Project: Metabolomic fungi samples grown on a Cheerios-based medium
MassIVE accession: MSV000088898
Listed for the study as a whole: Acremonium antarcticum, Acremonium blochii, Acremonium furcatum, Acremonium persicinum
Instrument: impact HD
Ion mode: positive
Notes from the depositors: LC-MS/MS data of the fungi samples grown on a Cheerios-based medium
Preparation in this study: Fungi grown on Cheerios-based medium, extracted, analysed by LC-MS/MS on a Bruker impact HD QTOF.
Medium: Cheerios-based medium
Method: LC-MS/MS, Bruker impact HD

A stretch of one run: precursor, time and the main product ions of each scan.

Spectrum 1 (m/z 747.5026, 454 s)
123.042 1
137.056 1
255.121 1
329.156 1
387.194 1
691.438 3
692.446 2
693.459 1
745.488 10
747.502 100

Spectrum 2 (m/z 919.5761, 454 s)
123.041 1
137.054 2
193.083 1
195.099 1
197.078 1
341.153 1
657.501 1
863.512 2
864.513 2
919.576 100

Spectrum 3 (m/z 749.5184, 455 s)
691.444 2
693.455 3
746.491 2
747.504 62
749.518 100

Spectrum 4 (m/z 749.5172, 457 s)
123.041 1
137.057 1
181.082 1
255.119 1
619.378 1
691.444 1
693.456 3
694.454 1
747.502 21
749.518 100

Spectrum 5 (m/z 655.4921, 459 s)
319.226 10
375.251 100
376.255 22
377.260 4
592.442 4
655.492 76

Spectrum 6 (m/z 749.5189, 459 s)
123.042 1
137.057 1
195.101 1
255.118 1
329.159 1
385.184 1
693.455 3
694.461 1
747.506 14
749.519 100

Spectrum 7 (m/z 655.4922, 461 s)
319.225 6
375.251 100
376.255 21
377.258 4
655.492 80

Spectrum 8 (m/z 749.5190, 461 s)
137.057 1
181.082 1
197.081 2
237.109 1
329.158 1
619.383 1
693.453 3
694.459 1
747.502 12
749.519 100

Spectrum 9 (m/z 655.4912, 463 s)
123.041 9
137.056 6
195.098 7
209.077 5
317.208 21
373.235 10
375.251 76
376.255 15
592.445 10
655.490 100

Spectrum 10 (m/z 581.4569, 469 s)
123.043 4
195.101 4
209.080 4
237.110 4
295.153 6
301.216 14
306.281 30
322.281 4
324.289 5
581.456 100

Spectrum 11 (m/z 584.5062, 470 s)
304.265 36
305.269 8
306.280 100
307.283 22
324.292 18
325.294 3
582.461 3

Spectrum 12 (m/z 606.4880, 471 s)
308.295 11
322.275 5
323.197 2
323.279 2
325.212 3
326.245 2
328.260 2
603.500 17
604.503 11
606.488 100

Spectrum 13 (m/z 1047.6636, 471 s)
197.076 1
441.216 1
591.301 1
991.599 1
992.603 1
1047.662 100

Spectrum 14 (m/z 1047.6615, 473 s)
253.142 1
367.171 1
469.207 1
487.220 1
991.609 1
1044.674 1
1045.681 1
1047.660 100

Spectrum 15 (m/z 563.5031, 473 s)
123.042 24
195.099 15
209.078 13
211.095 12
221.116 12
255.119 12
262.253 83
263.255 31
280.262 12
561.398 100

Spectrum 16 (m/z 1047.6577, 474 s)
123.042 1
628.312 1
991.599 1
1045.542 1
1047.656 100

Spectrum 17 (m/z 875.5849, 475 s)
123.040 2
137.058 2
295.152 1
311.152 1
313.158 1
341.159 1
455.230 1
819.528 2
873.570 15
875.584 100

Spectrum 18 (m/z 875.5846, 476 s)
123.041 1
181.084 1
195.096 1
209.077 1
309.165 1
321.130 1
819.525 2
820.521 1
873.565 11
875.584 100

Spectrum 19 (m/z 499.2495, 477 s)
123.042 100
181.083 67
193.083 35
195.099 42
209.076 42
223.094 45
237.109 90
253.105 38
255.120 43
267.119 35

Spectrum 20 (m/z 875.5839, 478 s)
123.040 2
181.084 1
193.084 1
195.099 1
237.108 1
385.181 1
819.524 2
821.540 1
873.571 10
875.582 100

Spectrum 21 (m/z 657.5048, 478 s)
123.040 5
223.093 3
237.109 4
255.120 4
295.150 3
321.240 5
329.154 3
375.249 11
377.267 5
657.505 100

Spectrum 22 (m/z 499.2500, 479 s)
123.040 100
137.055 57
179.069 60
181.082 93
195.099 75
209.077 51
223.093 51
237.108 93
255.119 74
295.148 55

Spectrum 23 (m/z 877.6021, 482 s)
123.041 2
195.099 2
821.539 2
873.578 1
874.576 4
875.586 47
877.601 100

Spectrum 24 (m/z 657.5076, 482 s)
123.041 11
181.081 6
197.076 7
237.110 7
319.225 14
320.230 6
329.159 7
375.252 58
376.253 12
657.508 100

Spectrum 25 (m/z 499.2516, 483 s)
123.041 100
137.058 53
181.084 86
193.081 41
195.101 40
223.095 52
237.109 54
251.128 43
255.120 65
295.153 46

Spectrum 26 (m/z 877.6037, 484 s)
137.057 1
181.081 1
195.102 1
237.108 1
821.534 1
822.539 1
874.572 1
875.434 1
875.590 23
877.604 100

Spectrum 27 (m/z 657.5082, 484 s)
123.042 15
137.057 11
237.110 11
295.153 12
319.225 16
329.160 11
375.252 98
376.255 23
655.564 12
657.509 100

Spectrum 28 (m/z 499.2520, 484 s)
121.063 36
123.041 100
181.083 39
193.084 35
195.101 46
197.079 38
237.110 51
251.127 34
255.119 49
295.150 35

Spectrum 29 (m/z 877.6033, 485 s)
123.041 1
137.056 2
181.084 2
197.076 1
237.106 1
255.122 2
499.255 1
821.532 1
875.588 22
877.603 100

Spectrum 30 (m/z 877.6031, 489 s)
123.042 3
137.057 3
183.064 3
195.101 3
197.076 3
255.121 3
341.156 3
459.224 3
875.588 17
877.604 100

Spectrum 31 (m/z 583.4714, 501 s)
123.042 38
181.086 39
237.111 26
267.123 21
301.214 100
302.220 21
306.280 60
311.148 24
313.163 25
329.156 21

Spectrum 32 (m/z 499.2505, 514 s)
123.041 100
137.056 52
181.084 50
193.082 40
197.078 39
209.076 47
237.109 60
253.105 53
255.119 49
295.150 48

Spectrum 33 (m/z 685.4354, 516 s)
685.435 100

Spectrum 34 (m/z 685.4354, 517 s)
685.436 100

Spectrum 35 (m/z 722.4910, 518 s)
495.267 22
496.268 7
551.328 24
552.331 9
607.391 22
608.395 9
663.454 14
664.456 6
685.435 100
686.438 19

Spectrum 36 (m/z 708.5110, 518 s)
439.201 12
495.266 84
496.270 25
551.327 100
552.332 30
607.394 85
608.395 42
609.394 12
663.455 77
664.460 24

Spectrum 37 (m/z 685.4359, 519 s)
685.436 100

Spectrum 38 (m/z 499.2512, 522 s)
123.041 100
137.056 36
181.082 35
195.098 35
197.075 28
235.131 30
237.110 31
253.105 26
255.121 30
307.153 29

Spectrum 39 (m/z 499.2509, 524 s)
123.041 100
137.056 35
177.087 34
181.083 64
193.081 39
195.097 33
237.111 42
251.123 31
255.120 64
295.151 39

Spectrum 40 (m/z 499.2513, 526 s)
123.041 100
137.055 43
181.083 81
195.099 66
197.079 43
223.092 57
237.105 43
255.120 91
295.148 40
367.171 37

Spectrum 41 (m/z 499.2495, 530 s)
123.040 100
181.083 85
183.063 38
193.082 46
195.100 71
209.080 43
237.110 67
255.121 45
295.151 65
499.253 36

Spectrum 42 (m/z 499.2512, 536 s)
123.042 100
137.057 74
181.082 54
195.100 57
197.076 59
209.079 53
237.109 52
253.107 60
255.120 56
499.253 53

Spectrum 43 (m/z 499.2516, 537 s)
123.042 89
181.082 65
183.063 66
195.100 59
209.077 60
223.093 57
237.109 100
251.125 45
255.119 85
295.152 65

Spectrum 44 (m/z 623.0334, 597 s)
393.974 16
413.975 11
415.970 15
455.989 16
475.998 20
477.987 47
540.006 85
541.004 11
558.017 32
623.032 100

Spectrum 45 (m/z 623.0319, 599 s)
331.956 12
393.973 16
415.976 18
455.985 18
475.995 19
477.986 36
540.005 87
541.007 12
558.017 32
623.032 100
